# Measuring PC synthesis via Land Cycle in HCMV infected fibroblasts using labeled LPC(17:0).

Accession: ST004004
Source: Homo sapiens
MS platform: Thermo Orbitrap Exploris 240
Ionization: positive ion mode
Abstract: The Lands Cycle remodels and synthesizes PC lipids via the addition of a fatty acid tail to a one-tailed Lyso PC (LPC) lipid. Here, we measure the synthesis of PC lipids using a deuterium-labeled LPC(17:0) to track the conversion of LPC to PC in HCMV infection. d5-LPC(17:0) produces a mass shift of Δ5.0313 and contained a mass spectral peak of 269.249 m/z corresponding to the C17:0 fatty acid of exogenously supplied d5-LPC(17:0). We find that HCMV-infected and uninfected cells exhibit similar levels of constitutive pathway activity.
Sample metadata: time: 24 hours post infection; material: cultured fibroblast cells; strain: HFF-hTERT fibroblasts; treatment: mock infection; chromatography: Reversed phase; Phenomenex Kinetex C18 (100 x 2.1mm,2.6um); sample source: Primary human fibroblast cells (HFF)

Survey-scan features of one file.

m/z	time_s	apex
923.7263	732	1.6e5
764.7280	732	1.1e5
774.7112	732	9.7e4
779.6312	732	5.1e4
1267.2026	733	4.8e5
1480.3252	733	2.8e5
684.6644	733	2.5e5
1317.2190	733	2.2e5
712.6959	733	2.2e5
685.5886	733	1.8e5
1250.1757	733	1.7e5
699.2545	733	1.2e5
962.8156	733	8.7e4
587.4557	733	8.0e4
977.9252	733	7.0e4
663.5472	734	2.5e5
929.7548	734	2.4e5
664.5507	734	2.0e5
1351.2964	734	1.9e5
943.7710	734	1.2e5
1037.8497	734	8.7e4
880.8468	734	8.0e4
472.2174	734	6.4e4
938.8154	735	5.9e5
1008.8939	735	5.2e5
788.7267	735	2.1e5
760.6956	735	1.5e5
739.5784	735	1.4e5
1348.1890	735	1.2e5
940.7175	735	8.6e4
489.4152	735	7.8e4
720.4098	735	6.6e4
574.3160	735	6.0e4
299.0616	735	5.6e4
741.6789	735	5.6e4
1022.9095	736	2.5e5
1506.3411	736	1.8e5
560.4791	736	1.0e5
503.3559	736	8.9e4
467.2210	736	8.1e4
1344.2369	736	7.0e4
1298.1739	736	5.0e5
1294.2221	736	4.3e5
1293.2185	736	3.3e5
1721.4668	736	2.1e5
1000.8314	736	9.9e4
1289.0837	736	6.0e4
577.5186	737	2.7e5
886.7862	737	1.4e5
507.3654	737	7.2e4
965.9253	738	3.7e5
906.8623	738	2.6e5
651.6070	738	1.8e5
1063.8652	738	1.8e5
724.6595	738	1.4e5
602.4472	738	1.4e5
1058.9091	738	1.1e5
259.2420	738	9.7e4
966.7331	738	9.5e4
956.7741	738	8.1e4
631.4820	738	7.8e4
335.2792	738	7.7e4
1974.7886	739	5.4e5
1403.3281	739	5.2e5
695.6439	739	5.0e5
724.6959	739	4.8e5
1532.3571	739	4.6e5
1303.2099	739	3.6e5
741.5761	739	3.5e5
750.7112	739	3.1e5
1020.9537	739	3.0e5
1019.9505	739	2.9e5
1969.8339	739	2.8e5
1302.2090	739	2.7e5
751.7144	739	2.5e5
758.5657	739	2.3e5
976.8317	739	2.3e5
1034.9093	739	2.2e5
682.6489	739	2.0e5
243.2106	739	1.8e5
1346.2460	739	1.4e5
257.2263	739	1.2e5
393.2909	739	1.1e5
1390.3158	739	1.1e5
731.5472	739	1.1e5
702.3993	739	9.2e4
509.4562	739	8.9e4
492.4259	739	8.8e4
396.3319	739	8.7e4
732.5512	739	8.2e4
209.2012	739	6.7e4
228.9657	739	6.2e4
1494.3411	740	3.2e5
1340.1630	740	3.1e5
894.8476	740	2.9e5
927.9095	740	2.3e5
934.8939	740	1.4e5
949.7432	740	1.3e5
928.8438	740	1.3e5
415.2115	740	1.1e5
286.3014	740	8.9e4
660.6136	740	8.8e4
431.2427	740	7.4e4
414.2639	740	6.5e4
880.8309	740	5.3e5
859.7132	740	2.8e5
565.5186	740	2.0e5
551.5032	740	1.6e5
1558.3715	740	1.5e5
625.2360	740	8.9e4
663.6100	740	8.8e4
967.7370	740	7.2e4
706.6489	741	4.3e5
790.7425	741	3.1e5
711.6043	741	2.5e5
531.4622	741	1.1e5
435.3216	741	9.1e4
410.3475	741	8.8e4
516.3318	741	7.3e4
931.7705	742	3.7e5
1312.1902	742	1.0e5
1048.9252	742	8.2e4
288.9218	742	7.4e4
930.8294	743	3.5e5
603.5343	743	1.7e5
964.8311	743	1.7e5
911.8759	743	1.3e5
558.4209	743	1.3e5
1060.9247	743	1.2e5
601.4859	743	8.4e4
617.4661	743	7.8e4
678.3631	743	5.7e4
587.4556	743	5.6e4
828.7580	744	3.5e5
749.6197	744	3.0e5
940.9128	744	1.2e5
916.8306	744	1.2e5
992.7489	744	9.2e4
312.3259	744	6.5e4
937.7422	745	1.8e5
591.5343	745	1.2e5
877.7239	745	1.0e5
221.1172	745	9.1e4
484.2749	745	5.6e4
927.7138	745	1.3e5
975.7584	745	1.3e5
1002.8467	745	1.2e5
1546.3726	745	9.9e4
578.5220	745	8.5e4
646.4731	745	8.2e4
808.7739	745	8.2e4
723.6046	745	8.2e4
954.7330	745	7.5e4
721.6599	745	7.4e4
488.3370	745	7.0e4
715.5783	746	3.1e5
1036.9254	746	2.7e5
943.7710	746	9.2e4
447.1560	746	7.6e4
994.8783	746	5.6e4
482.4282	746	4.8e4
764.7269	747	2.8e5
736.6959	747	2.2e5
957.7866	747	1.6e5
1338.2057	747	1.3e5
776.7269	747	8.7e4
383.3672	747	7.0e4
282.2790	747	5.4e4
1333.2480	748	1.0e5
1053.8661	748	7.8e4
355.0698	748	5.5e4
740.7274	749	5.1e5
656.6336	749	3.0e5
1301.1927	749	1.6e5
726.7119	749	9.3e4
882.7886	749	7.5e4
1509.3606	749	6.6e4
992.8990	749	5.2e4
979.9410	749	4.7e5
968.7689	749	1.5e5
1795.4858	749	1.1e5
907.2575	749	7.5e4
677.5625	749	7.1e4
689.6112	749	6.3e4
911.7448	750	3.0e5
979.8505	750	1.7e5
1052.8630	750	1.1e5
1062.9411	750	1.0e5
908.8046	750	7.4e4
919.7706	751	2.1e5
918.8832	751	8.1e4
884.8045	751	6.3e4
963.7589	751	6.1e4
670.6495	751	6.0e4
754.7430	751	5.7e4
563.4132	751	5.7e4
839.7451	751	5.7e4
998.9096	752	5.5e5
862.7864	752	3.8e5
770.6800	752	3.0e5
